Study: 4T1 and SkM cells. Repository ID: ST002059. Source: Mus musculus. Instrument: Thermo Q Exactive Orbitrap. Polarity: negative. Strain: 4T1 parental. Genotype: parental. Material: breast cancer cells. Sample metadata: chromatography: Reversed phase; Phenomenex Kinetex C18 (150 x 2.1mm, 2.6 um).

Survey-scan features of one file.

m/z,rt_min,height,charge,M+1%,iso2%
137.891,0.58,9.7e4,-,-,-
98.965,0.58,9.0e4,-,-,-
191.019,0.58,8.7e4,-,-,-
282.962,0.58,7.6e4,-,-,-
289.033,0.58,7.0e4,-,-,-
306.076,0.58,3.1e4,-,-,-
264.952,0.58,3.0e4,-,-,-
755.801,0.58,2.0e4,-,-,-
230.015,0.58,6.7e4,-,-,-
402.010,0.58,5.5e4,-,-,-
398.886,0.58,4.6e4,-,-,-
496.863,0.58,4.4e4,-,-,-
168.990,0.58,4.2e4,-,-,-
296.894,0.58,3.7e4,-,-,-
432.857,0.58,3.0e4,-,-,-
380.940,0.59,4.6e4,-,-,-
454.976,0.59,3.9e4,-,-,-
215.009,0.59,3.5e4,-,-,-
166.974,0.59,9.9e4,-,-,-
164.046,0.59,4.3e4,-,-,-
792.322,0.60,4.1e4,-,-,-
88.003,0.60,9.8e4,-,-,-
414.846,0.60,8.6e4,-,-,-
141.029,0.60,8.6e4,-,-,-
149.011,0.60,5.7e4,-,-,-
387.010,0.60,5.7e4,-,-,-
537.745,0.60,5.6e4,-,-,-
96.008,0.60,4.8e4,-,-,-
123.019,0.60,4.3e4,-,-,-
237.988,0.60,4.3e4,-,-,-
123.979,0.60,3.5e4,-,-,-
236.902,0.60,3.4e4,-,-,-
150.030,0.60,2.3e4,-,-,-
842.786,0.61,5.6e4,-,-,-
807.345,0.61,5.5e4,-,-,-
102.018,0.61,5.1e4,-,-,-
831.794,0.61,3.5e4,-,-,-
188.023,0.61,2.4e4,-,-,-
902.768,0.62,9.4e4,-,-,-
333.059,0.62,9.4e4,-,-,-
793.798,0.62,7.5e4,-,-,-
693.344,0.62,7.4e4,-,-,-
744.810,0.62,7.3e4,-,-,-
938.286,0.62,7.1e4,-,-,-
161.011,0.62,6.7e4,-,-,-
784.812,0.62,6.5e4,-,-,-
228.064,0.62,6.0e4,-,-,-
522.943,0.62,5.6e4,-,-,-
242.080,0.62,4.3e4,-,-,-
232.902,0.62,4.0e4,-,-,-
140.975,0.62,3.9e4,-,-,-
671.943,0.62,9.6e4,-,-,-
136.946,0.62,7.8e4,-,-,-
769.919,0.62,7.6e4,-,-,-
131.001,0.62,7.2e4,-,-,-
79.965,0.62,6.5e4,-,-,-
140.011,0.62,6.1e4,-,-,-
230.007,0.62,5.6e4,-,-,-
171.005,0.62,5.2e4,-,-,-
130.956,0.62,3.5e4,-,-,-
316.909,0.63,7.7e4,-,-,-
70.945,0.63,6.3e4,-,-,-
528.703,0.64,7.0e4,-,-,-
354.828,0.64,1.1e5,-,-,-
409.743,0.64,1.0e5,-,-,-
400.726,0.65,8.4e4,-,-,-
718.502,0.65,8.1e4,-,-,-
600.590,0.65,6.8e4,-,-,-
552.611,0.65,1.0e5,-,-,-
590.568,0.65,1.0e5,-,-,-
351.761,0.65,1.0e5,-,-,-
404.686,0.65,9.7e4,-,-,-
590.608,0.65,9.1e4,-,-,-
383.758,0.65,8.0e4,-,-,-
342.827,0.65,7.2e4,-,-,-
584.595,0.66,1.0e5,-,-,-
501.673,0.66,1.0e5,-,-,-
130.956,0.66,1.0e5,-,-,-
548.641,0.66,1.0e5,-,-,-
550.638,0.66,9.9e4,-,-,-
576.655,0.66,9.7e4,-,-,-
396.792,0.66,9.4e4,-,-,-
622.543,0.66,9.3e4,-,-,-
536.688,0.66,9.3e4,-,-,-
412.719,0.66,9.2e4,-,-,-
385.755,0.66,8.5e4,-,-,-
531.650,0.66,8.5e4,-,-,-
471.695,0.66,8.4e4,-,-,-
420.750,0.66,8.3e4,-,-,-
224.865,0.66,8.3e4,-,-,-
408.762,0.66,8.3e4,-,-,-
594.626,0.66,9.8e4,-,-,-
364.809,0.66,9.7e4,-,-,-
362.792,0.66,9.6e4,-,-,-
540.682,0.66,7.3e4,-,-,-
360.795,0.66,7.0e4,-,-,-
103.951,0.66,6.1e4,-,-,-
528.725,0.67,9.9e4,-,-,-
74.960,0.67,5.7e4,-,-,-
564.796,0.68,1.0e5,-,-,-
